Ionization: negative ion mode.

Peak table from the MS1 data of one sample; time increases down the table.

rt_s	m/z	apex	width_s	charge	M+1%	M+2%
337	619.339	1.2e1	4	-	-	-
338	523.347	4.5e1	7	-	-	-
338	769.414	7.1e0	5	-	-	-
338	118.996	7.1e0	11	-	-	-
338	678.161	1.2e1	4	-	-	-
338	885.302	6.1e0	5	-	-	-
338	249.029	5.1e0	5	-	-	-
339	829.257	7.1e0	5	-	-	-
339	127.878	2.0e0	3	-	-	-
339	387.167	3.0e1	6	-	-	-
339	247.062	1.4e1	5	-	-	-
339	519.310	1.3e1	4	-	-	-
339	869.307	1.3e1	5	-	-	-
339	457.113	7.1e0	5	-	-	-
340	174.884	1.2e1	3	-	-	-
340	117.926	1.1e1	3	-	-	-
340	181.121	1.8e1	5	-	-	-
340	855.338	7.1e0	5	-	-	-
341	802.230	4.1e0	4	-	-	-
342	146.940	1.5e1	6	-	-	-
342	217.867	5.1e0	4	-	-	-
342	509.101	3.4e1	4	-	-	-
342	103.922	1.2e1	11	-	-	-
342	714.220	8.1e0	4	-	-	-
343	561.345	1.3e1	4	-	-	-
343	603.287	1.6e1	3	-	-	-
344	613.145	1.7e1	4	-	-	-
344	681.368	8.9e0	4	-	-	-
344	462.102	3.9e1	3	-	-	-
344	367.104	3.6e1	3	-	-	-
344	162.982	1.3e1	5	-	-	-
344	206.970	1.1e1	5	-	-	-
345	594.196	2.0e1	5	-	-	-
345	726.080	2.0e1	5	-	-	-
345	690.098	1.7e1	6	-	-	-
345	723.367	1.6e1	6	-	-	-
345	522.130	1.5e1	4	-	-	-
345	368.120	9.1e0	4	-	-	-
345	735.116	7.5e0	4	-	-	-
345	617.210	5.1e0	4	-	-	-
